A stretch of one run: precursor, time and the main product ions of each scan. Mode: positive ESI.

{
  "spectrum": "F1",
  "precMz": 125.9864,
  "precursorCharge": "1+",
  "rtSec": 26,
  "Mz": [84.960, 108.011, 102.970, 56.965],
  "I": [999, 104, 70, 47]
}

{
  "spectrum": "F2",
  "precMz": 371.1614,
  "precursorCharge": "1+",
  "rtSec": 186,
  "Mz": [371.161, 90.977, 91.891, 129.132, 241.098, 193.891, 179.810, 237.086, 127.160, 126.897, 86.899],
  "I": [999, 320, 157, 62, 58, 56, 55, 49, 46, 44, 42]
}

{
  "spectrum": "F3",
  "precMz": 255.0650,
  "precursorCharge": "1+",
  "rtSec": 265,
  "Mz": [255.065, 84.960, 109.101, 137.096, 97.101, 107.086, 214.918, 123.081, 135.117, 158.928, 250.940, 83.086, 232.928, 121.101, 89.060, 91.890, 239.149, 108.030, 88.076, 163.017, 125.915, 229.131, 131.157, 97.065, 146.842, 85.065, 155.024, 139.112],
  "I": [999, 173, 170, 168, 157, 154, 153, 151, 143, 140, 140, 138, 136, 133, 128, 125, 123, 118, 112, 110, 106, 106, 105, 102, 97, 96, 94, 90]
}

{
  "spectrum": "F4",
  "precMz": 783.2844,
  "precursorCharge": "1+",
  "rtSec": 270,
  "Mz": [309.121, 184.073, 310.124, 321.121, 277.130, 86.096, 137.036, 526.257, 369.677, 547.724, 346.329, 297.787, 211.150, 78.929, 82.993, 63.961],
  "I": [999, 555, 189, 162, 96, 72, 56, 52, 51, 47, 47, 46, 42, 40, 36, 34]
}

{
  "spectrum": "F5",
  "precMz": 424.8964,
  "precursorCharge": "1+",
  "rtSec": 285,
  "Mz": [90.977, 220.934, 288.922, 343.191, 365.360, 249.900, 257.755, 257.016, 74.929],
  "I": [999, 416, 357, 63, 63, 57, 56, 54, 43]
}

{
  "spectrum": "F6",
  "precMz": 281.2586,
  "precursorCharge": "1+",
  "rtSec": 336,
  "Mz": [281.259, 109.101, 73.040, 90.977, 82.945, 238.110, 91.892, 225.101, 95.085, 221.227, 83.086, 123.117, 239.117, 216.951, 57.070, 91.889, 153.868, 147.055, 86.894, 80.948],
  "I": [999, 128, 123, 116, 114, 100, 100, 85, 78, 75, 73, 73, 68, 63, 60, 57, 56, 54, 54, 52]
}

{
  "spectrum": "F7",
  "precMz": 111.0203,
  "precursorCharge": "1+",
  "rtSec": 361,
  "Mz": [88.004, 87.004, 77.999, 89.002, 97.009, 98.007, 70.065, 78.999, 72.937, 96.009, 58.066, 91.890, 83.060, 79.997, 100.024, 80.956, 76.058, 83.875, 68.052],
  "I": [999, 896, 493, 375, 196, 118, 89, 87, 55, 50, 49, 42, 40, 34, 33, 24, 24, 23, 22]
}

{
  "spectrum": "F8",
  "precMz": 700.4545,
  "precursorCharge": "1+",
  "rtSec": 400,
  "Mz": [184.074, 86.096, 91.892, 125.000, 146.982, 517.388, 185.077, 555.524, 138.912, 127.862, 593.967, 459.935, 202.775, 487.834, 107.911],
  "I": [999, 192, 110, 61, 53, 51, 50, 43, 40, 39, 39, 39, 39, 38, 34]
}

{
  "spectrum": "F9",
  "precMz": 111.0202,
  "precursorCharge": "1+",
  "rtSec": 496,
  "Mz": [88.004, 89.002, 97.009, 78.999, 98.007, 70.065, 79.997, 58.066, 69.045, 87.004],
  "I": [999, 401, 175, 96, 78, 53, 48, 38, 35, 26]
}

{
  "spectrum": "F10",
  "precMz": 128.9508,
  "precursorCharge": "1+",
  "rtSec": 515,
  "Mz": [87.004, 113.964, 77.999, 88.953, 86.006, 111.968, 77.001, 96.009, 84.044],
  "I": [999, 659, 518, 77, 68, 47, 36, 35, 22]
}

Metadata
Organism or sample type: Mus sp.
Instrument: Q Exactive
Preparation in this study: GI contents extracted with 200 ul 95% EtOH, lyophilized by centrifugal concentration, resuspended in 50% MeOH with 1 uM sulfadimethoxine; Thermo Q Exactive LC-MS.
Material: small intestine lumen contents
Study: Mice GI lumen contents
MassIVE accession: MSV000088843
